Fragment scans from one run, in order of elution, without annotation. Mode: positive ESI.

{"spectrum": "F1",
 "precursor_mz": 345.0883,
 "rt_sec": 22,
 "mz_values": [93.0167, 181.9934, 183.9895, 185.9857, 236.9927, 285.1592, 291.9923, 327.1908, 328.0729, 328.1956],
 "intensity_values": [225, 288, 842, 276, 152, 162, 180, 132, 547, 999]}

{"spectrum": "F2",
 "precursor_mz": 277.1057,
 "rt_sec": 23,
 "mz_values": [96.9220, 112.8950, 136.9386, 277.1044],
 "intensity_values": [8, 618, 36, 999]}

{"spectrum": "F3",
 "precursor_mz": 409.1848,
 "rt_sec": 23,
 "mz_values": [112.8950, 114.8925, 136.9397, 210.8742, 212.8697, 234.9148, 268.8286, 308.8489, 310.8474, 409.1824],
 "intensity_values": [141, 152, 57, 24, 79, 20, 54, 41, 327, 999]}

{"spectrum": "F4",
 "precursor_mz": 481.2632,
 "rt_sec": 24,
 "mz_values": [136.9392, 202.9694, 218.9423, 234.9146, 284.9712, 300.9461, 308.8504, 316.9197, 382.9508, 398.9257],
 "intensity_values": [999, 69, 731, 219, 74, 782, 24, 921, 164, 132]}

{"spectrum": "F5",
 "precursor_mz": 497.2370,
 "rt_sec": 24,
 "mz_values": [136.9397, 202.9675, 218.9418, 234.9166, 300.9454, 316.9196, 332.8929, 398.9226, 414.8939, 497.2351],
 "intensity_values": [826, 13, 598, 419, 271, 881, 208, 314, 66, 999]}

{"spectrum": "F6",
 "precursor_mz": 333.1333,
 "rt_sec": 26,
 "mz_values": [136.9402, 234.9180, 333.1336],
 "intensity_values": [999, 686, 816]}

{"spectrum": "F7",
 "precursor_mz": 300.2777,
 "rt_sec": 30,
 "mz_values": [58.0679, 136.9410, 140.1427, 209.1495, 235.1677, 261.1838, 263.7335, 275.1978, 283.1837, 300.2784],
 "intensity_values": [198, 11, 208, 69, 85, 23, 64, 36, 35, 999]}

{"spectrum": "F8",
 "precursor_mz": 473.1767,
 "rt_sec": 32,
 "mz_values": [59.0633, 182.1911, 269.0768, 292.8750, 343.1165, 361.1993, 399.2556, 409.1799, 415.2173, 473.1794],
 "intensity_values": [104, 23, 33, 34, 32, 14, 18, 20, 45, 999]}

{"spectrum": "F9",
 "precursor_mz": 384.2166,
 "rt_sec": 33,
 "mz_values": [59.0631, 283.1528, 285.9790, 301.1407, 302.1343, 302.1540, 326.2903, 367.2611, 367.2979, 384.2167],
 "intensity_values": [186, 12, 12, 12, 12, 26, 12, 58, 13, 999]}

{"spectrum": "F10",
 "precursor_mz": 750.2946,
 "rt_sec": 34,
 "mz_values": [362.9734, 364.1203, 375.2662, 414.2089, 425.1365, 750.2936],
 "intensity_values": [12, 999, 11, 20, 254, 241]}

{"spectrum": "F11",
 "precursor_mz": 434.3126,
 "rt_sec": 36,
 "mz_values": [59.0629, 119.0853, 120.0887, 121.0933, 135.0798, 136.0845, 283.1487, 376.2594, 417.2192, 434.3132],
 "intensity_values": [147, 61, 38, 8, 21, 13, 11, 29, 230, 999]}

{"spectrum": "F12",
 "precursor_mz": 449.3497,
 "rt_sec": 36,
 "mz_values": [74.0981, 133.0651, 134.0676, 279.1232, 280.1317, 297.1340, 298.1369, 376.2613, 432.2140, 449.3513],
 "intensity_values": [121, 54, 35, 15, 14, 52, 73, 106, 74, 999]}

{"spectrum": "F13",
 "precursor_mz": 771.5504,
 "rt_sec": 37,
 "mz_values": [376.2590, 377.2619, 378.2655, 379.2671, 393.2843, 394.2878, 395.2918, 396.2952, 754.5174, 771.5487],
 "intensity_values": [468, 999, 957, 389, 235, 606, 554, 201, 269, 821]}

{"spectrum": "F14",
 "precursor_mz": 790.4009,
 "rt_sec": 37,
 "mz_values": [387.1840, 414.2165, 415.2206, 605.5530],
 "intensity_values": [12, 999, 979, 14]}

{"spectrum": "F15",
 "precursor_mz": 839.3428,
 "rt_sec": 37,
 "mz_values": [425.1375, 453.1688, 463.3648, 464.3698, 839.3431],
 "intensity_values": [371, 999, 152, 185, 213]}

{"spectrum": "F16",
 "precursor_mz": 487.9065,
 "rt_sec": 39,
 "mz_values": [58.0670, 140.1411, 300.2773, 321.2719, 347.2892, 348.2843, 376.2595, 414.2230, 460.4133, 487.9020],
 "intensity_values": [34, 67, 396, 33, 21, 27, 197, 25, 292, 999]}

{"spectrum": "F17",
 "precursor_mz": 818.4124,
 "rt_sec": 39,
 "mz_values": [119.0852, 267.1225, 281.1377, 387.1814, 404.2065, 414.2224, 415.2099, 432.2377, 633.5875, 818.4172],
 "intensity_values": [84, 36, 51, 327, 187, 28, 999, 385, 22, 333]}

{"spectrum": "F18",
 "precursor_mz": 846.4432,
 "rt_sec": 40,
 "mz_values": [119.0846, 135.0793, 281.1369, 295.1175, 397.2039, 415.2133, 432.2397, 661.6209, 846.4429],
 "intensity_values": [96, 21, 51, 14, 18, 999, 480, 21, 287]}

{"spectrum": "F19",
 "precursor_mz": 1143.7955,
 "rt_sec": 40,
 "mz_values": [376.2600, 393.2868, 751.5085, 768.5397, 1143.7964],
 "intensity_values": [398, 793, 273, 999, 390]}

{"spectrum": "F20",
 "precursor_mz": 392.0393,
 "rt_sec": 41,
 "mz_values": [57.0717, 149.0238, 150.0260, 207.1156, 279.1568, 302.1801, 308.2041, 374.2418, 375.2490, 376.2597],
 "intensity_values": [52, 201, 77, 76, 58, 41, 329, 251, 263, 999]}

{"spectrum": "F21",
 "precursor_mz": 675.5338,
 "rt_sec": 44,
 "mz_values": [300.2774, 376.2618, 416.2281, 437.1887, 437.2172, 460.4096, 486.4222, 487.9082, 599.5486, 675.5307],
 "intensity_values": [282, 162, 20, 77, 43, 145, 32, 419, 130, 999]}

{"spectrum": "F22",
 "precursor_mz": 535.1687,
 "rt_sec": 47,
 "mz_values": [437.1930, 453.1661, 475.1512, 535.1721],
 "intensity_values": [83, 999, 125, 245]}

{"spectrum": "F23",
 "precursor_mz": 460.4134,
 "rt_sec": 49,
 "mz_values": [119.0851, 135.0795, 140.1430, 209.1503, 281.1384, 321.2767, 347.2910, 348.2872, 415.2112, 460.4126],
 "intensity_values": [49, 17, 21, 23, 12, 23, 14, 131, 102, 999]}

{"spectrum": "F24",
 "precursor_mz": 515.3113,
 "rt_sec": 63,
 "mz_values": [59.0627, 88.1163, 455.1322, 457.2968, 480.3396, 515.3149],
 "intensity_values": [140, 8, 37, 37, 29, 999]}

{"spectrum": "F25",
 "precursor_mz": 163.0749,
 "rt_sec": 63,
 "mz_values": [77.0423, 102.9739, 105.0341, 105.0450, 107.0476, 120.0804, 134.0960, 135.0834, 163.0753],
 "intensity_values": [499, 97, 930, 147, 863, 157, 184, 315, 999]}

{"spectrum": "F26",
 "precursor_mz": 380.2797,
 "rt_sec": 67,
 "mz_values": [102.1282, 251.0417, 251.0519, 256.9615, 315.1728, 338.9658, 345.2271, 345.2533, 363.1743, 380.2779],
 "intensity_values": [999, 53, 74, 47, 37, 62, 31, 31, 48, 270]}

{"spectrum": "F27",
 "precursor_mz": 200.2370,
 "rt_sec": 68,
 "mz_values": [54.9866, 71.9526, 88.0760, 98.9754, 98.9958, 102.0946, 140.0001, 158.9965, 159.0353, 200.2378],
 "intensity_values": [51, 38, 34, 999, 19, 17, 149, 105, 82, 773]}

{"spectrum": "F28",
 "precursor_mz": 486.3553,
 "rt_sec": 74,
 "mz_values": [59.0645, 88.1133, 173.1338, 177.1094, 399.2570, 427.2188, 427.2450, 451.2654, 469.2987, 486.3527],
 "intensity_values": [16, 349, 21, 28, 135, 48, 54, 22, 11, 999]}

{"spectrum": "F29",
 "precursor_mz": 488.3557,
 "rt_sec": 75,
 "mz_values": [119.0829, 233.1920, 249.1096, 277.2175, 359.2065, 415.2169, 453.3637, 471.2733, 471.3340, 488.3626],
 "intensity_values": [37, 46, 52, 56, 213, 38, 40, 49, 365, 999]}

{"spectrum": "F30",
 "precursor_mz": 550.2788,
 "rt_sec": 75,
 "mz_values": [119.0873, 212.2409, 265.1116, 272.2573, 284.2426, 399.1710, 399.1921, 429.1785, 507.2403, 533.2460],
 "intensity_values": [307, 76, 85, 673, 67, 80, 48, 50, 126, 999]}

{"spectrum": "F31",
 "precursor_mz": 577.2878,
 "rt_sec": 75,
 "mz_values": [59.0620, 281.1646, 298.3156, 414.2991, 436.2537, 472.1812, 480.1899, 534.2322, 560.3753, 577.2914],
 "intensity_values": [60, 21, 15, 70, 45, 46, 84, 20, 71, 999]}

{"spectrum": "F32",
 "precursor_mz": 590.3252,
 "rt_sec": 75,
 "mz_values": [104.1076, 133.0826, 146.9846, 291.2322, 385.2732, 407.2531, 427.3048, 531.2463, 573.4058, 590.3279],
 "intensity_values": [17, 29, 18, 26, 25, 55, 50, 379, 204, 999]}

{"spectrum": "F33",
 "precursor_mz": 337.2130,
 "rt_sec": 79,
 "mz_values": [59.0623, 135.0764, 255.1474, 279.0869, 279.0968, 279.1114, 296.2361, 319.2200, 319.2631, 337.2108],
 "intensity_values": [999, 26, 20, 32, 31, 29, 40, 31, 31, 881]}

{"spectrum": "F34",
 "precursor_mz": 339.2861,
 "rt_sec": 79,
 "mz_values": [121.0290, 149.0583, 161.0955, 189.1267, 217.1210, 256.9683, 267.1353, 283.1421, 321.1899, 321.2792],
 "intensity_values": [508, 999, 236, 319, 288, 337, 500, 384, 334, 287]}

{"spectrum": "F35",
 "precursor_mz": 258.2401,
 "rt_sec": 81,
 "mz_values": [88.1148, 98.9790, 174.1343, 202.1273, 212.2349, 230.2464, 240.2320, 240.2685, 241.1768, 241.2148],
 "intensity_values": [131, 113, 216, 163, 118, 999, 547, 266, 229, 202]}

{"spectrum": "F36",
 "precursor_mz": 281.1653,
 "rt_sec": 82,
 "mz_values": [121.0271, 122.0332, 149.0221, 150.0267, 151.0286, 205.0880, 206.0883, 207.0927, 239.1506, 281.1669],
 "intensity_values": [51, 53, 527, 789, 999, 49, 68, 220, 39, 325]}

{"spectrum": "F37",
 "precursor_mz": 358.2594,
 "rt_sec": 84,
 "mz_values": [179.1030, 193.1202, 221.1187, 253.1427, 256.9664, 281.2134, 285.2386, 309.2057, 341.0936, 358.2592],
 "intensity_values": [81, 91, 149, 184, 368, 341, 152, 873, 999, 229]}

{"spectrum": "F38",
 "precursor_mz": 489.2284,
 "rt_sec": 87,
 "mz_values": [59.0610, 105.0689, 119.0518, 249.1205, 383.1514, 387.0540, 392.3537, 392.3705, 472.3526, 489.2320],
 "intensity_values": [64, 227, 45, 65, 61, 122, 123, 61, 112, 999]}

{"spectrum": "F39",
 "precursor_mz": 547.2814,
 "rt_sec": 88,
 "mz_values": [59.0630, 133.0844, 184.0728, 185.0735, 292.2320, 336.2608, 404.2487, 529.3588, 530.3773, 547.2810],
 "intensity_values": [108, 25, 160, 29, 41, 22, 29, 73, 292, 999]}

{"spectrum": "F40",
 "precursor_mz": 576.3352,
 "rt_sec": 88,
 "mz_values": [88.1123, 279.1648, 280.1586, 280.2560, 298.3163, 479.1965, 479.3736, 496.4273, 516.2328, 518.3259],
 "intensity_values": [453, 311, 130, 234, 228, 255, 187, 999, 388, 591]}

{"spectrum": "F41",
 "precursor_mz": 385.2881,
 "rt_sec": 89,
 "mz_values": [59.0630, 88.1164, 303.1440, 327.2785, 350.3152, 353.2489, 353.2656, 367.2811, 368.3044, 385.2894],
 "intensity_values": [180, 57, 74, 77, 178, 101, 179, 81, 82, 999]}

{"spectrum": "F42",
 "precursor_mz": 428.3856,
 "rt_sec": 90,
 "mz_values": [59.0659, 88.1113, 267.1635, 321.1922, 322.1921, 327.1866, 343.2731, 354.1636, 392.2637, 411.2963],
 "intensity_values": [98, 214, 999, 103, 83, 418, 86, 87, 206, 140]}

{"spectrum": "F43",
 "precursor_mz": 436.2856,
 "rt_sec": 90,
 "mz_values": [155.0098, 264.2717, 265.2507, 265.2631, 282.2840, 376.2653, 377.1310, 418.2879, 419.2541, 419.2725],
 "intensity_values": [366, 494, 362, 211, 210, 333, 999, 199, 849, 256]}

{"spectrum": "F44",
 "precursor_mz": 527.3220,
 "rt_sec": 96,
 "mz_values": [135.0813, 149.0993, 191.1422, 386.2854, 398.1620, 454.2346, 483.1685, 510.2976, 510.3931, 510.4098],
 "intensity_values": [68, 138, 999, 144, 204, 162, 354, 189, 88, 165]}

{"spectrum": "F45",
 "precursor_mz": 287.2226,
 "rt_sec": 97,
 "mz_values": [111.1188, 175.1142, 185.0973, 213.1304, 228.2319, 252.1958, 269.1902, 270.2171, 270.2522, 270.2700],
 "intensity_values": [297, 201, 318, 311, 245, 161, 999, 200, 300, 200]}

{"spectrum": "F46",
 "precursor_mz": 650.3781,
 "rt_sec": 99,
 "mz_values": [145.0622, 147.0475, 184.0716, 189.0916, 191.0735, 221.0869, 227.1233, 453.2542, 509.3951, 650.3804],
 "intensity_values": [14, 98, 18, 21, 25, 24, 15, 128, 15, 999]}

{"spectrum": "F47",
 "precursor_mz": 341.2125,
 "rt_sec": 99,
 "mz_values": [107.0490, 135.0792, 149.0598, 163.1094, 184.1110, 191.1444, 212.1434, 219.1390, 268.2058, 341.2157],
 "intensity_values": [171, 223, 197, 561, 480, 127, 297, 653, 404, 999]}

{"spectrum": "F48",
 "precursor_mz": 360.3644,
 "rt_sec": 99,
 "mz_values": [105.0317, 119.0837, 163.0746, 240.2721, 300.1958, 301.1423, 325.2733, 343.1537, 343.2840, 360.3676],
 "intensity_values": [41, 75, 236, 48, 36, 112, 28, 64, 32, 999]}

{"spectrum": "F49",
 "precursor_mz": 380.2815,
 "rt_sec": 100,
 "mz_values": [84.0818, 102.1275, 149.0279, 195.1223, 205.0877, 251.0445, 338.9696, 363.1951, 363.2997, 380.2830],
 "intensity_values": [39, 999, 72, 109, 38, 126, 49, 31, 132, 183]}

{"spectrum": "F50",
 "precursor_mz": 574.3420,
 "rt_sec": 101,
 "mz_values": [119.0869, 149.0231, 184.0758, 185.0754, 205.0854, 279.1586, 296.1850, 513.1768, 557.2816, 557.3127],
 "intensity_values": [28, 317, 37, 16, 260, 999, 56, 17, 52, 51]}

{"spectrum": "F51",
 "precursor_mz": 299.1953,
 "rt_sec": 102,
 "mz_values": [96.9520, 130.9386, 153.0092, 187.0011, 243.0616, 264.2706, 281.2445, 281.2569, 282.2683, 299.1958],
 "intensity_values": [50, 215, 44, 253, 205, 213, 60, 65, 112, 999]}

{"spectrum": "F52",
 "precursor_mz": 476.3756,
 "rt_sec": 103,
 "mz_values": [85.0275, 307.1141, 308.1241, 313.2765, 364.1723, 415.2251, 433.2317, 441.3175, 459.2924, 476.3748],
 "intensity_values": [15, 16, 19, 57, 12, 49, 196, 30, 28, 999]}

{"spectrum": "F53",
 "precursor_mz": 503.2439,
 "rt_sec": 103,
 "mz_values": [105.0711, 119.0873, 133.0624, 164.0080, 340.2963, 369.1682, 444.2570, 459.2639, 460.2526, 503.2447],
 "intensity_values": [143, 231, 104, 112, 310, 88, 89, 105, 599, 999]}

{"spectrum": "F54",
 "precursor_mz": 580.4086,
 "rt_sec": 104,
 "mz_values": [104.1077, 184.0722, 301.1430, 302.1444, 477.2035, 504.3499, 518.2618, 520.2559, 522.3572, 580.4127],
 "intensity_values": [18, 168, 141, 144, 15, 62, 19, 29, 999, 162]}

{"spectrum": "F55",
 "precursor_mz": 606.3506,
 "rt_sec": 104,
 "mz_values": [147.0480, 161.0961, 189.0951, 191.0709, 221.0814, 235.1006, 311.2922, 409.2315, 548.2895, 606.3537],
 "intensity_values": [135, 21, 23, 68, 32, 27, 39, 150, 23, 999]}

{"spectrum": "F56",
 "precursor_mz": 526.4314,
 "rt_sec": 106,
 "mz_values": [133.0860, 177.1104, 327.2005, 341.3067, 385.2739, 480.2501, 483.2558, 508.2980, 509.4100, 526.4370],
 "intensity_values": [69, 20, 90, 103, 28, 23, 22, 40, 271, 999]}

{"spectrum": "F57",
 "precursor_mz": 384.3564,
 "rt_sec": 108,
 "mz_values": [59.0623, 149.1318, 151.1447, 191.1797, 301.1495, 302.1438, 343.1933, 349.2721, 349.3154, 367.3177],
 "intensity_values": [175, 57, 48, 75, 63, 107, 999, 56, 111, 69]}

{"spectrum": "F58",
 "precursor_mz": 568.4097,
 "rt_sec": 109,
 "mz_values": [124.9975, 184.0712, 492.3371, 507.2244, 510.3560, 568.4113],
 "intensity_values": [13, 419, 44, 10, 999, 213]}

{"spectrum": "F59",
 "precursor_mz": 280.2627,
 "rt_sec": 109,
 "mz_values": [93.0332, 121.0280, 122.0314, 149.0224, 150.0260, 205.0864, 206.0889, 280.2648],
 "intensity_values": [10, 48, 37, 997, 999, 56, 162, 12]}

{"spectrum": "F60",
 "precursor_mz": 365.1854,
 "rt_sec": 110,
 "mz_values": [135.0822, 149.0214, 163.1109, 201.1281, 205.0918, 279.1471, 305.2428, 320.2938, 347.2912, 365.1883],
 "intensity_values": [41, 92, 42, 43, 47, 47, 163, 88, 83, 999]}

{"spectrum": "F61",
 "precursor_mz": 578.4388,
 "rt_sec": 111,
 "mz_values": [252.2690, 264.2701, 282.2795, 300.2894, 301.1427, 321.2150, 457.2019, 517.1585, 518.2569, 578.4385],
 "intensity_values": [44, 34, 999, 596, 69, 61, 867, 60, 719, 709]}

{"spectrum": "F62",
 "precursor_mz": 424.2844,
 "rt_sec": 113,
 "mz_values": [71.0848, 89.0611, 133.0854, 155.0085, 239.1506, 253.2506, 304.2259, 407.2586, 407.3335, 424.2876],
 "intensity_values": [45, 43, 49, 201, 135, 38, 46, 672, 999, 344]}

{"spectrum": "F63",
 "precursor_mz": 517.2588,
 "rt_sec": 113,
 "mz_values": [59.0618, 104.1019, 105.0735, 119.0843, 328.2891, 328.3076, 397.1981, 457.2971, 458.2925, 517.2657],
 "intensity_values": [80, 76, 90, 241, 174, 118, 71, 238, 604, 999]}

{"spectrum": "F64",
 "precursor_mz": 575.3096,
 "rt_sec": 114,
 "mz_values": [59.0623, 149.0226, 150.0231, 205.0871, 206.0885, 279.1596, 280.1617, 297.2463, 301.1341, 575.3158],
 "intensity_values": [63, 164, 56, 65, 43, 222, 185, 30, 24, 999]}

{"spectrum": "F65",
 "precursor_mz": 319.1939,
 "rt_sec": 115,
 "mz_values": [59.0584, 111.0789, 133.0619, 155.1500, 179.0701, 221.0833, 257.2768, 263.1341, 270.2542, 319.1963],
 "intensity_values": [31, 17, 15, 12, 9, 15, 24, 40, 11, 999]}

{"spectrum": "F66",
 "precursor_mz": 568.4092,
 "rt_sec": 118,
 "mz_values": [104.1076, 184.0728, 492.3449, 510.3562, 568.4092],
 "intensity_values": [23, 113, 76, 999, 142]}

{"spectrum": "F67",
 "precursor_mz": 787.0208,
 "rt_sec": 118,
 "mz_values": [104.1055, 146.9788, 473.2617, 532.3371, 533.3535, 601.5440],
 "intensity_values": [26, 12, 204, 999, 22, 10]}

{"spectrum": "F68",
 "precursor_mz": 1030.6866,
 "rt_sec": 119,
 "mz_values": [510.3564, 510.3830, 532.3469, 533.3418, 1019.6847, 1019.7269, 1019.7587, 1020.7032, 1027.3766, 1030.6924],
 "intensity_values": [64, 18, 43, 12, 149, 43, 39, 16, 13, 999]}

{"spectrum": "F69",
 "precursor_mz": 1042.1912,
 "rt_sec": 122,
 "mz_values": [104.1065, 473.2641, 474.2683, 510.3564, 511.3598, 512.3591, 532.3379, 533.3400, 1039.3523, 1042.1891],
 "intensity_values": [24, 260, 76, 42, 44, 21, 999, 506, 27, 480]}

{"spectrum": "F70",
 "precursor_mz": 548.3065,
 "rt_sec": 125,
 "mz_values": [104.1075, 119.0855, 133.0641, 263.1273, 307.1170, 397.2015, 411.1805, 489.2381, 531.2747, 548.3098],
 "intensity_values": [30, 280, 64, 100, 38, 110, 61, 141, 999, 969]}

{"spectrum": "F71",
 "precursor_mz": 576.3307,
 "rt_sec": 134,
 "mz_values": [119.0858, 133.0651, 263.1291, 279.1572, 280.1633, 298.3451, 397.2019, 411.1870, 531.2764, 576.3309],
 "intensity_values": [108, 26, 83, 35, 45, 79, 37, 41, 430, 999]}

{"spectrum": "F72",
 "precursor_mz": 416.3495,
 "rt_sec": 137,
 "mz_values": [59.0628, 295.1950, 296.1982, 297.2798, 356.2179, 356.2528, 356.2684, 399.3155, 399.3426, 416.3457],
 "intensity_values": [263, 267, 999, 178, 318, 90, 60, 88, 51, 588]}

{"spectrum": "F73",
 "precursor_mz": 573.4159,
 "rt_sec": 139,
 "mz_values": [301.1454, 453.1831, 469.1292, 471.2189, 513.1262, 513.1497, 513.1945, 513.2308, 556.4188, 573.4180],
 "intensity_values": [54, 557, 40, 24, 50, 25, 92, 95, 26, 999]}

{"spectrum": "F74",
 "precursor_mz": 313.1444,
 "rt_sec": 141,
 "mz_values": [65.0390, 91.0549, 121.0308, 149.0218, 181.0692, 205.0876, 239.0686, 281.2462, 295.1942, 313.1464],
 "intensity_values": [28, 759, 35, 999, 42, 362, 73, 42, 151, 556]}

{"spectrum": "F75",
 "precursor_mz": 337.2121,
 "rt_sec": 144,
 "mz_values": [59.0626, 59.0892, 236.1370, 279.0898, 279.0995, 280.3076, 296.2094, 306.2749, 337.2156],
 "intensity_values": [999, 18, 10, 42, 22, 29, 41, 38, 826]}

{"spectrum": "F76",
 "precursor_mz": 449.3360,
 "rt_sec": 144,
 "mz_values": [59.0627, 171.1464, 346.3094, 389.2358, 391.3434, 449.3391],
 "intensity_values": [328, 36, 34, 55, 27, 999]}

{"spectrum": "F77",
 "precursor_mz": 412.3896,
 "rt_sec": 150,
 "mz_values": [59.0626, 354.3238, 371.2240, 376.3199, 376.3512, 377.3386, 394.3528, 395.3210, 395.3659, 412.3900],
 "intensity_values": [272, 12, 98, 224, 21, 29, 13, 10, 10, 999]}

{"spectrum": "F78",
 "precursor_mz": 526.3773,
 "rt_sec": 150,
 "mz_values": [104.1062, 167.9771, 184.0712, 185.0710, 186.0770, 465.2362, 483.2302, 508.3651, 508.3878, 526.3774],
 "intensity_values": [20, 27, 71, 23, 26, 307, 23, 20, 34, 999]}

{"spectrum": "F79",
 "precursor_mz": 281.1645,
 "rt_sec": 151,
 "mz_values": [121.0305, 122.0346, 123.0354, 149.0229, 150.0255, 151.0275, 205.0853, 206.0865, 207.0926, 281.1665],
 "intensity_values": [43, 36, 26, 588, 813, 999, 54, 96, 207, 276]}

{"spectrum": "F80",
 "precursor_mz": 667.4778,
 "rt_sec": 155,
 "mz_values": [133.0831, 221.1386, 313.3040, 347.3115, 357.3443, 555.2584, 557.2581, 658.9680, 659.3010, 667.4767],
 "intensity_values": [54, 42, 62, 26, 27, 44, 44, 60, 84, 999]}

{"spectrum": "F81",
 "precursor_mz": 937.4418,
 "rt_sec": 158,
 "mz_values": [300.3218, 301.1412, 301.3235, 659.2849, 877.2865, 937.4421],
 "intensity_values": [22, 332, 15, 999, 13, 966]}

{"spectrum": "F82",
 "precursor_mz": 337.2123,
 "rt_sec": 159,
 "mz_values": [59.0621, 95.0838, 213.2229, 254.1489, 279.0966, 310.3127, 319.3011, 320.2898, 337.2150],
 "intensity_values": [999, 11, 12, 26, 97, 39, 24, 22, 653]}

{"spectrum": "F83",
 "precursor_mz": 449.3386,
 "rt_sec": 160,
 "mz_values": [59.0618, 85.0650, 88.1133, 366.2186, 432.3211, 449.3385],
 "intensity_values": [479, 32, 16, 33, 72, 999]}

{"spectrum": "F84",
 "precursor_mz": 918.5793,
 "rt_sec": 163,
 "mz_values": [282.2759, 282.3144, 525.1803, 581.2417, 637.3044, 831.6024, 918.5830],
 "intensity_values": [29, 80, 42, 265, 999, 19, 870]}

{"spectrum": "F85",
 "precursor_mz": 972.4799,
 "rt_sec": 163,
 "mz_values": [335.1266, 637.3017, 637.3291, 638.3173, 654.3082, 654.3344, 659.2874, 660.2803, 910.5966, 972.4912],
 "intensity_values": [187, 999, 359, 116, 117, 207, 322, 283, 111, 391]}

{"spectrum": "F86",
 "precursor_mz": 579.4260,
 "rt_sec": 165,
 "mz_values": [133.0860, 177.1125, 221.1394, 301.1405, 570.9149, 579.4274],
 "intensity_values": [15, 12, 12, 999, 36, 274]}

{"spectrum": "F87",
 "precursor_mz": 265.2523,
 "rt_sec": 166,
 "mz_values": [121.0266, 123.1166, 138.0650, 149.0218, 191.0675, 223.0851, 223.1225, 247.2390, 247.2556, 265.2508],
 "intensity_values": [67, 29, 23, 999, 71, 29, 29, 30, 41, 461]}

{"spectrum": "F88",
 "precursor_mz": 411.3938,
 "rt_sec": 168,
 "mz_values": [59.0624, 69.0738, 88.1098, 133.1384, 394.3056, 411.3990],
 "intensity_values": [228, 31, 35, 53, 18, 999]}

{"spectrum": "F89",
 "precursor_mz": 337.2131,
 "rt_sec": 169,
 "mz_values": [59.0625, 201.0473, 236.1445, 254.1514, 279.0949, 292.2717, 310.3112, 319.2750, 320.2960, 337.2123],
 "intensity_values": [999, 16, 14, 11, 54, 20, 25, 25, 21, 639]}

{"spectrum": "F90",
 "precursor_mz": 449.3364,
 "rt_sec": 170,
 "mz_values": [59.0623, 88.1140, 171.1182, 171.1413, 431.3872],
 "intensity_values": [999, 76, 85, 64, 202]}

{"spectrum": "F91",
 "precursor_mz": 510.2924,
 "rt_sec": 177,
 "mz_values": [104.1045, 124.9970, 167.9782, 184.0732, 256.2972, 283.1754, 449.2430, 492.3521, 493.4106, 510.2937],
 "intensity_values": [44, 27, 58, 191, 108, 39, 255, 86, 102, 999]}

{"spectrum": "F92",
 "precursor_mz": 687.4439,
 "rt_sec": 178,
 "mz_values": [291.2331, 296.3275, 391.2752, 409.3206, 615.8517, 641.3137, 669.5097, 678.9280, 679.4398, 687.4406],
 "intensity_values": [55, 72, 47, 93, 77, 56, 50, 776, 57, 999]}

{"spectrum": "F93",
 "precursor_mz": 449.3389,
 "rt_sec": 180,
 "mz_values": [59.0623, 88.1178, 171.1493, 257.2996, 431.3880, 449.3371],
 "intensity_values": [298, 15, 28, 9, 22, 999]}

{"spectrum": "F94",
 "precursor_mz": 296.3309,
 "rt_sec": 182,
 "mz_values": [121.0285, 149.0233, 205.0857, 279.1586, 296.3315],
 "intensity_values": [30, 999, 170, 185, 318]}

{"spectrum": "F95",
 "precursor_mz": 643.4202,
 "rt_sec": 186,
 "mz_values": [256.2998, 257.3036, 291.2290, 365.1372, 513.4107, 571.8270, 583.2314, 634.9072, 635.4075, 643.4169],
 "intensity_values": [115, 121, 46, 68, 28, 53, 62, 947, 88, 999]}

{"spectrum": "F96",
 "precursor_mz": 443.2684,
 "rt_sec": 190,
 "mz_values": [131.0068, 293.2074, 309.2099, 323.2256, 324.2328, 327.2274, 353.2424, 365.2384, 383.2490, 443.2687],
 "intensity_values": [19, 14, 999, 282, 15, 15, 21, 18, 159, 970]}

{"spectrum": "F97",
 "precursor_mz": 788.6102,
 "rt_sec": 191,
 "mz_values": [309.2120, 310.2105, 383.2484, 443.2714, 444.2755, 603.5392, 636.4924, 654.5076, 728.5474, 771.5833],
 "intensity_values": [307, 203, 101, 976, 999, 749, 218, 197, 865, 206]}

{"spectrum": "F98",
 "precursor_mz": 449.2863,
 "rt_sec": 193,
 "mz_values": [59.0626, 104.9924, 307.2520, 315.2281, 367.2839, 389.2639, 408.3437, 449.2914],
 "intensity_values": [204, 88, 13, 64, 999, 224, 11, 416]}

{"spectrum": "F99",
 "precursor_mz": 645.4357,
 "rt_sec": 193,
 "mz_values": [301.0758, 301.1406, 367.2821, 645.4410],
 "intensity_values": [30, 999, 123, 313]}

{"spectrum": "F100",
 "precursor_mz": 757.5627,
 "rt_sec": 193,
 "mz_values": [301.1372, 367.2787, 413.1897, 413.2677, 695.4984, 695.5403, 757.5610],
 "intensity_values": [10, 36, 12, 999, 15, 12, 261]}

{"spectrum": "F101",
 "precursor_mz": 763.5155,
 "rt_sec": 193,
 "mz_values": [309.2110, 383.2468, 401.2564, 419.2238, 475.2927, 635.4908, 653.5052, 690.4661, 727.5396, 763.5156],
 "intensity_values": [127, 77, 90, 60, 20, 116, 147, 35, 234, 999]}

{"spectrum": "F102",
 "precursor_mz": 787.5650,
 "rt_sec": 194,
 "mz_values": [309.2083, 383.2501, 401.2602, 443.1995, 443.2690, 635.4858, 653.4999, 667.5204, 727.5424, 787.5602],
 "intensity_values": [202, 67, 34, 9, 782, 76, 70, 21, 321, 999]}

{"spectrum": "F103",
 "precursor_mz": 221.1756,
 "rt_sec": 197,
 "mz_values": [83.0007, 102.9646, 161.0984, 165.0856],
 "intensity_values": [239, 533, 999, 337]}

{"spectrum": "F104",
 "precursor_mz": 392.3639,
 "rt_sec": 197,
 "mz_values": [59.0622, 71.0866, 149.0228, 150.0257, 167.0331, 168.0365, 279.1582, 280.1636, 322.3099, 351.3101],
 "intensity_values": [41, 33, 999, 503, 119, 65, 64, 63, 74, 63]}

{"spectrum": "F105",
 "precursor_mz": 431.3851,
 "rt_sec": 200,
 "mz_values": [59.0630, 88.1143, 109.0988, 153.1402, 181.1564, 228.1961, 244.1825, 371.0592, 371.2318, 431.3821],
 "intensity_values": [61, 42, 21, 49, 80, 37, 54, 19, 38, 999]}

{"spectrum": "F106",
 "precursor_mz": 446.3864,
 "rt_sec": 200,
 "mz_values": [59.0606, 168.1307, 309.2121, 405.2288, 405.2400, 405.3143, 411.3194, 429.2105, 429.3308, 446.3890],
 "intensity_values": [117, 51, 121, 158, 99, 138, 99, 61, 264, 999]}

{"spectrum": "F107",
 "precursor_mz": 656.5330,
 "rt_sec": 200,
 "mz_values": [133.0852, 177.1099, 221.1347, 270.3143, 271.3181, 574.3864, 596.2829, 639.3235, 639.4969, 656.5286],
 "intensity_values": [21, 24, 20, 284, 222, 19, 19, 137, 128, 999]}

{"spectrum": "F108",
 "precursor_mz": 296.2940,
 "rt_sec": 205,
 "mz_values": [121.0269, 149.0228, 205.0857, 279.1598, 296.2967],
 "intensity_values": [30, 999, 203, 203, 122]}

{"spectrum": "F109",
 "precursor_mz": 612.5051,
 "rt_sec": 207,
 "mz_values": [270.3134, 301.1431, 329.0194, 329.2455, 357.0662, 487.0609, 487.0783, 595.4700, 595.4940, 612.5120],
 "intensity_values": [165, 54, 48, 34, 58, 36, 70, 143, 58, 999]}

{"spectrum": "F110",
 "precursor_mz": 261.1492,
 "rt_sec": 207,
 "mz_values": [98.9760, 99.9767, 140.0070, 141.0024, 158.9931, 159.0303, 159.9922, 160.0083, 160.0414, 244.1965],
 "intensity_values": [999, 102, 121, 41, 43, 237, 173, 216, 302, 53]}

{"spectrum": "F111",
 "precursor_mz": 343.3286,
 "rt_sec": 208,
 "mz_values": [59.0620, 105.0332, 163.0745, 284.2954, 285.2975, 301.1467, 302.1467, 325.3722, 326.3189, 327.0752],
 "intensity_values": [47, 35, 34, 999, 117, 58, 331, 68, 23, 29]}

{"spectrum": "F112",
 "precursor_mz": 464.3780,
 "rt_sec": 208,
 "mz_values": [74.0979, 125.0021, 180.9801, 184.0691, 184.0790, 270.3245, 306.2814, 404.2417, 423.3132, 423.3454],
 "intensity_values": [999, 220, 159, 124, 206, 129, 380, 158, 599, 266]}

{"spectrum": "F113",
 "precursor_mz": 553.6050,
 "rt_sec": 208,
 "mz_values": [104.1106, 184.0700, 270.3129, 284.2908, 493.3269, 495.2379, 517.4836, 535.4057, 553.5994],
 "intensity_values": [14, 50, 999, 31, 10, 10, 16, 37, 173]}

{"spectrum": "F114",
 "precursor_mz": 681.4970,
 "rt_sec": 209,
 "mz_values": [265.1622, 291.1885, 385.3685, 397.2957, 495.2554, 496.2744, 608.3926, 664.4548, 672.9890, 681.4979],
 "intensity_values": [25, 29, 43, 47, 25, 40, 112, 352, 146, 999]}

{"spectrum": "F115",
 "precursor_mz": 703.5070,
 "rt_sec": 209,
 "mz_values": [133.0854, 177.1062, 184.0751, 312.3198, 312.3439, 312.3645, 313.3657, 695.0280, 703.5076],
 "intensity_values": [39, 74, 45, 148, 79, 568, 784, 59, 999]}

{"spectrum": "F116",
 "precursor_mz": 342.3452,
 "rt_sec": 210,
 "mz_values": [59.0634, 88.1126, 282.3141, 284.2954, 298.3520, 301.1416, 324.3207, 324.3540, 325.3065, 342.3404],
 "intensity_values": [50, 18, 23, 105, 14, 999, 36, 67, 55, 103]}

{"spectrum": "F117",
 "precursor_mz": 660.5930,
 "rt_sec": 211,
 "mz_values": [270.3152, 391.2981, 651.9738, 660.5912],
 "intensity_values": [999, 10, 22, 614]}

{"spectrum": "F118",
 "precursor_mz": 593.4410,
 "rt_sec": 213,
 "mz_values": [89.0608, 133.0861, 177.1128, 221.1398, 284.2976, 284.3314, 296.3321, 310.3120, 584.9331, 593.4419],
 "intensity_values": [33, 52, 31, 28, 166, 35, 36, 138, 217, 999]}

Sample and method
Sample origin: Mus musculus
Study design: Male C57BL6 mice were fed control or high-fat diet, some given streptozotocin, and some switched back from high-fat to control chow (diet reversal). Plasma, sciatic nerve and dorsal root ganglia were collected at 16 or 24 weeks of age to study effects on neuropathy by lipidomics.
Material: dorsal root ganglia
Treatment: control diet
Strain: C57BL/6
Time: 24 weeks of age
Study: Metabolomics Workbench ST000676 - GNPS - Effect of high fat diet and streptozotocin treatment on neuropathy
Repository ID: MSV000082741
